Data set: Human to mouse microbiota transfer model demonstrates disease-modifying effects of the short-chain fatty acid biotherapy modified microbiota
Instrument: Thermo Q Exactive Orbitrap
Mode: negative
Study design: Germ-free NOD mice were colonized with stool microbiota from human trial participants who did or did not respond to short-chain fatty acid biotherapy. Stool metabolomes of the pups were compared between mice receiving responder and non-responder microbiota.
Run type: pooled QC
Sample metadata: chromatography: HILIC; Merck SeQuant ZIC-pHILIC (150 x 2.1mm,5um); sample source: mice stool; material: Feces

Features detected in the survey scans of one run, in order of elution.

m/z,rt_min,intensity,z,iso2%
268.046,18.64,4.3e5,-,-
232.046,18.66,2.7e5,-,-
205.035,18.67,5.8e5,1,-
358.089,18.67,4.1e5,-,-
222.992,18.67,3.3e5,-,-
279.018,18.69,1.2e6,1,4
182.997,18.69,7.8e5,-,-
111.009,18.69,5.1e5,-,-
198.992,18.70,4.1e5,-,-
220.976,18.73,1.2e6,-,-
301.023,18.73,4.9e5,-,-
157.014,18.73,4.1e5,-,-
390.115,18.73,4.1e5,1,-
118.942,18.75,2.2e6,-,-
152.917,18.75,9.3e5,-,-
88.988,18.75,7.2e5,-,-
285.028,18.75,5.8e5,-,-
260.041,18.75,4.6e5,1,-
208.976,18.75,3.7e5,-,-
191.013,18.75,3.2e5,-,-
235.046,18.75,3.0e5,-,-
234.992,18.75,2.9e5,-,-
376.099,18.75,2.9e5,-,-
98.956,18.76,6.9e5,-,-
158.934,18.76,4.2e5,-,-
194.927,18.78,1.9e6,-,-
136.940,18.78,3.5e5,-,-
216.909,18.79,8.2e5,-,-
355.034,18.79,3.6e5,-,-
264.018,18.83,3.7e5,-,-
96.969,18.87,6.2e5,-,-
96.970,18.95,6.1e5,-,-
349.161,19.07,9.4e5,1,-
344.073,19.09,4.7e5,-,-
317.051,19.11,8.2e5,1,-
238.987,19.12,3.0e5,-,-
381.108,19.17,7.2e5,1,-
210.992,19.25,1.2e6,1,6
96.960,19.29,2.2e6,-,-
295.049,19.31,3.1e5,1,-
261.007,19.32,1.3e6,1,5
254.982,19.32,1.2e6,1,4
298.024,19.43,3.1e5,1,-
254.013,19.45,9.5e5,-,-
317.146,19.48,5.2e5,1,-
231.992,19.50,2.7e5,1,-
168.981,19.59,9.3e5,1,5
197.009,19.67,2.6e5,1,-
302.052,19.69,1.6e6,1,3
298.024,19.83,3.6e5,1,-
320.978,19.88,2.8e5,1,-
227.020,19.89,2.7e5,1,-
234.992,19.96,3.0e5,1,-
313.156,19.99,3.6e5,-,-
96.970,20.00,5.9e5,-,-
487.305,20.07,9.6e5,-,-
514.324,20.08,1.1e6,-,-
288.036,20.10,1.3e6,1,3
261.007,20.30,1.2e6,1,4
515.327,20.30,3.3e5,-,-
385.093,20.33,1.0e6,-,-
231.992,20.33,5.2e5,1,5
489.303,20.40,3.5e5,-,-
362.229,20.43,3.0e5,1,-
488.308,20.43,2.7e5,-,-
424.230,20.44,8.7e5,1,5
334.035,20.49,4.2e5,1,-
397.103,20.52,8.0e5,1,6
96.970,20.60,5.8e5,-,-
338.172,20.60,2.9e5,-,-
197.009,20.73,8.4e5,1,-
399.236,20.77,6.2e5,1,-
245.012,20.82,7.9e5,1,5
355.210,20.82,6.4e5,-,-
409.220,20.82,3.3e5,1,-
201.136,20.85,3.2e5,1,-
344.182,20.87,5.9e5,1,-
96.970,20.87,5.6e5,-,-
429.247,20.90,3.8e5,-,-
351.203,20.95,5.0e5,1,-
203.140,20.96,3.9e5,-,-
381.213,20.98,3.8e5,1,-
96.970,20.99,5.5e5,-,-
451.328,21.01,5.4e5,-,-
740.494,21.01,3.4e5,1,-
467.224,21.04,3.6e5,1,-
713.473,21.04,3.0e5,1,-
326.172,21.06,6.3e5,1,-
398.193,21.06,3.8e5,1,-
327.204,21.07,1.3e6,1,3
427.230,21.09,5.2e5,1,-
307.151,21.13,2.1e6,1,3
416.204,21.13,4.6e5,1,-
96.970,21.15,5.1e5,-,-
345.178,21.26,3.0e5,-,-
96.970,21.27,4.9e5,-,-
161.093,21.29,4.9e5,1,-
330.167,21.29,2.9e5,1,-
432.198,21.34,2.3e6,1,4
435.209,21.34,4.3e5,1,-
342.167,21.35,1.4e6,1,-
237.124,21.37,3.5e5,1,-
96.970,21.38,5.2e5,-,-
244.167,21.42,3.2e5,1,-
131.082,21.43,5.7e5,1,-
287.136,21.46,4.5e5,1,7
227.115,21.49,5.0e5,1,-
339.130,21.56,4.4e5,1,9
134.895,21.71,2.8e5,-,-
96.960,21.73,6.3e5,-,-
116.928,21.74,1.0e6,-,-
194.906,21.81,3.2e5,-,-
183.125,22.16,3.3e5,1,-
185.091,22.19,3.6e5,-,-
96.970,22.21,6.9e5,-,-
219.066,22.22,6.9e5,-,-
203.089,22.22,3.9e5,1,16
489.303,22.22,3.0e5,1,-
330.980,22.67,4.5e5,1,8
164.986,22.70,3.0e5,-,-
270.959,22.73,4.0e5,-,-
96.960,23.33,6.2e5,-,-
195.086,23.46,6.3e5,1,-
183.113,23.46,4.4e5,-,-
131.082,23.47,1.3e6,-,-
229.062,23.47,5.5e5,1,-
134.961,26.30,5.4e5,-,-
190.919,26.46,4.0e5,-,-
164.939,26.51,4.0e5,-,-
148.962,26.56,5.2e5,-,-
156.943,26.77,1.6e6,-,-
256.890,26.88,3.9e5,-,-
222.915,26.93,5.4e5,-,-
146.966,27.07,1.1e6,-,-
167.932,27.07,6.4e5,-,-
96.977,27.07,3.4e5,-,-
293.176,27.12,2.4e6,1,3
236.105,27.12,6.5e5,1,-
98.025,27.12,4.6e5,-,-
111.020,27.12,3.2e5,-,-
137.036,27.12,2.9e5,-,-
188.897,27.12,2.7e5,-,-
96.970,27.13,1.9e6,-,-
98.967,27.13,7.0e5,-,-
150.938,27.13,2.8e5,-,-
235.953,27.15,1.7e6,-,-
208.934,27.15,1.2e6,-,-
313.931,27.15,5.3e5,1,11
210.931,27.15,4.9e5,-,-
160.842,27.15,4.8e5,-,-
136.052,27.15,4.8e5,-,-
162.839,27.15,4.7e5,-,-
113.036,27.15,4.3e5,-,-
125.036,27.15,4.0e5,-,-
99.020,27.15,3.3e5,-,-
121.029,27.15,3.3e5,-,-
286.912,27.15,3.0e5,-,-
256.919,27.17,2.8e6,-,-
258.916,27.17,1.0e6,1,7
334.897,27.17,1.0e6,1,55
166.984,27.17,5.2e5,-,-
232.925,27.17,4.0e5,-,-
187.861,27.17,3.8e5,-,-
171.139,27.17,3.1e5,1,-
189.858,27.17,3.0e5,-,-
107.025,27.17,2.8e5,-,-
257.919,27.17,2.7e5,-,-
97.041,27.17,2.6e5,-,-
172.958,27.18,1.6e6,-,-
95.980,27.18,1.5e6,-,-
254.882,27.18,6.4e5,-,-
252.884,27.18,6.1e5,-,-
154.947,27.18,6.0e5,-,-
157.123,27.18,3.3e5,-,-
134.973,27.20,3.4e5,-,-
109.041,27.21,7.6e5,1,-
122.036,27.21,4.5e5,-,-
276.932,27.21,3.5e5,-,-
198.954,27.24,2.7e5,-,-
172.970,27.26,2.8e5,-,-
199.170,27.29,1.9e6,-,-
168.050,27.31,3.2e5,-,-
148.052,27.32,3.1e5,-,-
132.057,27.32,2.6e5,-,-
94.993,27.35,6.3e5,-,-
91.030,27.37,2.7e5,-,-
106.041,27.38,1.8e6,-,-
531.255,27.38,3.8e5,-,-
276.197,27.38,3.7e5,1,-
107.036,27.38,2.8e5,-,-
533.253,27.40,3.7e5,-,-
246.150,27.41,3.9e5,1,-
103.040,27.41,3.3e5,-,-
490.306,27.41,2.8e5,-,-
269.248,27.41,2.7e5,-,-
221.155,27.43,2.4e6,1,-
235.121,27.43,2.3e6,1,-
235.170,27.44,9.2e5,1,-
220.147,27.44,5.7e5,-,-
261.137,27.44,3.3e5,-,-
